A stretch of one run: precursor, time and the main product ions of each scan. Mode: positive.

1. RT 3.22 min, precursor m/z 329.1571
> 60 % | 329.1585
5–25 % | 143.1055 152.0656 153.0421 157.0842 159.1150 167.1108 168.0828 185.1158 210.9375 211.0735 218.1009 236.0979 237.0352 238.0542 253.1521 258.0834 263.1534 294.1403 298.1499 311.1272 314.0328

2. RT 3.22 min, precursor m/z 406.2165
> 60 % | 406.2224
25–60 % | 89.0609 102.0453 170.1208 225.1469 254.1379 318.8578 325.1076 335.8705 387.1098 390.2263 404.2127 404.2527
5–25 % | 95.0500 193.0900 198.1228 205.1297 221.1022 235.1533 275.1727 287.1701 387.8930

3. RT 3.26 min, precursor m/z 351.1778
> 60 % | 351.1820
25–60 % | 301.0799
5–25 % | 99.0460 106.0571 139.0607 141.0924 163.0604 195.1042 202.1090 214.1572 218.0920 219.1019 220.1142 223.1292 239.1338 267.0800 275.0273 283.0308 295.1315 330.1070 333.1751 335.2248

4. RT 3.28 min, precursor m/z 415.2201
> 60 % | 233.0780
5–25 % | 99.0399 125.0640 133.0997 167.0642 188.1024 199.0626 205.1292 231.1028 234.0809 259.1238 337.2144 377.2162 398.0577 406.2525 413.1736
≤ 5 % | 88.9440 207.1021 235.0796 305.0490 369.2638 415.2163

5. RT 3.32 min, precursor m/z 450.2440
> 60 % | 450.2398
25–60 % | 194.0932 233.0784 251.0869 253.1391 262.1272 267.1584 335.1522 336.1044 448.2793
5–25 % | 102.9628 203.0672 261.0804 301.1078 343.1951 359.2272 379.1768 390.2935 420.9628 430.2312 435.2302 443.2071

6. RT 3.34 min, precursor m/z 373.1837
> 60 % | 373.1849
5–25 % | 101.0599 110.0710 181.0506 185.0561 188.1191 201.0458 204.9757 216.1230 284.0904 286.9878 305.1328 311.1525 321.1161 321.1447 337.2002 337.2550 355.1350 356.6873 371.0843 371.1589 371.2339

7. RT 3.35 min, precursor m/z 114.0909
> 60 % | 114.0903
5–25 % | 96.0798

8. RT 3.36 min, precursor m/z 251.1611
> 60 % | 251.1618
5–25 % | 123.0788 161.1307 165.0868 175.0521 193.0856 209.1117 215.0439 216.9258 220.0726 224.0998 230.0807 230.1381 232.9989 235.0766 235.8161 241.0745 242.0588 243.0202
≤ 5 % | 115.1061 234.9484 237.1483

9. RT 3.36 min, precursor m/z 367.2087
> 60 % | 367.2107
5–25 % | 85.0675 159.1047 167.0673 191.1052 206.0918 207.0850 214.0871 227.0519 237.0532 245.1515 249.1117 251.1244 252.1353 293.1350 293.1775 309.1692 326.0774 348.1298 349.2000 358.6945 365.2161

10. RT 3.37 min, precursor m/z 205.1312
> 60 % | 205.1301
25–60 % | 184.0738
5–25 % | 123.0743 141.0922 166.0824 169.1247 178.1272 186.0053 186.0922 189.0940 193.1008 196.1066 197.1315

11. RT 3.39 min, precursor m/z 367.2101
> 60 % | 367.2095
5–25 % | 111.0636 153.0543 159.1249 183.1052 203.8680 217.8890 221.1168 226.0928 238.1216 251.1255 265.8251 275.1163 279.1609 293.1351 306.1354 311.1419 313.1404 315.1805 339.1594 350.1505 365.1935

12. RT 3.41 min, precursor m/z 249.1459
> 60 % | 249.1463
5–25 % | 100.0833 117.0696 122.0978 161.0627 173.9895 193.9350 199.0798 206.0407 213.0194 217.1491 227.0643 230.0841 241.0842
≤ 5 % | 171.9623 193.9738 228.0707 246.8604

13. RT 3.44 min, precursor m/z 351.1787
> 60 % | 351.1836
25–60 % | 139.0372 139.0725 144.0672 189.1120 205.0955 216.1026 230.0780 235.0966 236.1052 239.0569 239.1277 264.1379 275.1331 277.0887 277.1252 291.1729 291.2103 324.0707 333.1382 349.1528 349.1895

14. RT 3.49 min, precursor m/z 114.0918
> 60 % | 114.0903
5–25 % | 114.1127

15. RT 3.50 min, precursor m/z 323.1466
> 60 % | 323.1454
5–25 % | 120.9933 165.1266 193.0898 217.0755 226.1227 243.1787 247.0855 256.0174 263.1951 264.2008 270.1053 282.0565 285.1150 303.1219 305.1918 308.1946 312.1966 313.1579 320.7343 321.1758 321.1809

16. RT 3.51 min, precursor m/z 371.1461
> 60 % | 371.1479
25–60 % | 101.0638 156.0748 197.0924 209.1392 245.0674 255.1451 260.0866 291.1285 300.8689 318.0969
5–25 % | 91.0562 140.0699 183.0324 189.0488 196.0816 214.1425 239.0874 283.1881 310.1871 332.1288 355.1805

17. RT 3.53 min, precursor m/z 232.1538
> 60 % | 123.0778 151.0738 197.1264 203.1067 207.0508 215.1298
25–60 % | 93.0722 147.0777 151.0506 157.0791 186.0951 198.1203 204.1269 211.0792 216.1289 220.0875 221.0517 221.0902 222.0833
5–25 % | 163.1112

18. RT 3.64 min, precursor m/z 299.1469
> 60 % | 299.1459
5–25 % | 98.9724 121.0740 137.0549 142.1038 185.1341 189.0401 198.1806 207.1075 231.0509 233.1291 253.0367 266.0842 268.1510 277.0547 277.1342 281.0800 282.1428 283.0936 289.1603 297.1422 297.1673

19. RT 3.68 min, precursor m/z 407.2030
> 60 % | 407.2033
25–60 % | 251.1245 293.1297
5–25 % | 95.0848 125.0640 181.0494 185.1073 191.1024 193.0878 214.1045 215.0905 230.1199 247.1417 258.1054 267.0504 281.1607 283.0907 294.1364 343.1574 356.1229 373.2029 389.1525

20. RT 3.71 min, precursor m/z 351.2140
> 60 % | 351.2119
5–25 % | 91.0561 141.0874 177.0496 177.1238 195.0037 197.0475 241.1548 245.0672 257.0602 265.1596 292.1008 298.1150 301.0932 305.1811 317.1738 323.7440 328.0761 335.1148 341.1901 342.1177 349.2087

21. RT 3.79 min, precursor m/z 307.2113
> 60 % | 247.1783
25–60 % | 246.1535 248.1839 264.2036
5–25 % | 107.0891 146.0193 149.0793 161.1257 162.1385 177.1001 178.1554 187.1315 188.1545 204.1550 204.1750 205.1181 221.1920 239.1798 260.1701 271.0454 281.0840 289.1441

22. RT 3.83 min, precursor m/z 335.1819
> 60 % | 335.1867
25–60 % | 167.1095 206.0403 219.1193 241.0807 253.1195 273.1246 312.1295
5–25 % | 131.0833 137.0459 196.1680 209.0642 219.0722 223.0992 248.1163 251.1210 269.0719 277.0717 290.0793 316.1533 333.1676 333.1943

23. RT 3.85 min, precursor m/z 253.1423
> 60 % | 160.1237 162.0751 167.1030 179.0853 210.1456 224.1437 225.1415 227.0400 234.0824 234.9541 235.9477
25–60 % | 123.0788 188.0726 198.9220 212.1393 230.9334 236.9307 237.1269

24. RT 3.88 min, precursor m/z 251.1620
> 60 % | 251.1608
5–25 % | 121.1028 139.0536 143.0744 179.0027 183.0944 191.1438 193.0400 215.1374 234.9497 235.1745 240.0584 248.0067
≤ 5 % | 216.9346

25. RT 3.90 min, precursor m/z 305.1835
> 60 % | 245.1532
25–60 % | 246.1554
5–25 % | 129.1232 164.1098 178.1034 179.1787 209.0529 221.9765 228.0645 239.0938 247.1733 259.2075 260.1221 261.1058 265.0925 268.1681 269.1735 275.0438 275.0999 282.1269 296.1615 305.1804

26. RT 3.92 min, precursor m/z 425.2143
> 60 % | 425.2136
25–60 % | 423.2005
5–25 % | 123.0319 123.0444 125.0598 127.0745 166.0853 169.0990 191.0284 241.0873 291.1866 301.1215 348.2344 372.2056 374.3140 382.2619 391.2539 394.1110 396.6651 408.1743 422.6724 423.2404

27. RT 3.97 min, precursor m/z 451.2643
> 60 % | 451.2620
25–60 % | 449.2466
5–25 % | 166.0955 167.0645 178.0795 192.1420 195.1153 201.0911 235.1594 251.2319 282.0935 304.1597 337.1894 351.1913 355.1170 371.8943 372.2631 415.2454 431.2761 441.2552 449.2093 449.2955

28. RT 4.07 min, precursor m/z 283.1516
> 60 % | 283.1537
5–25 % | 95.0830 97.0426 105.0709 111.0490 112.1198 129.0712 153.0914 161.1082 183.0919 185.0210 204.0900 207.9977 216.0792 222.1873 240.0587 243.0827 261.0995 264.0814 265.1926 275.1628 281.0877

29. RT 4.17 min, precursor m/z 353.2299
> 60 % | 353.2306
5–25 % | 112.0440 175.0077 195.0989 209.1339 221.0847 236.0859 239.0910 239.1249 251.1123 253.1835 271.1050 272.8951 273.1879 284.7223 293.1680 306.1709 307.1264 335.2180 351.1394 351.1786 351.2114

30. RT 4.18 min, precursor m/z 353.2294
> 60 % | 353.2318
25–60 % | 336.1845 345.1751 351.2233
5–25 % | 101.0619 137.1324 167.1031 196.1432 217.1344 224.1031 239.0982 245.0801 247.1108 278.1240 286.1047 293.1745 307.1365 317.1815 322.0770 333.0807 335.1848 351.1689

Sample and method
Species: Homo sapiens
MS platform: maXis
Run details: time: Week 7; clinical group: healthy; method: reverse phase C18, positive ESI, Maxis Impact II; material: skin swab, lower back
Study: Lululemon clothes study
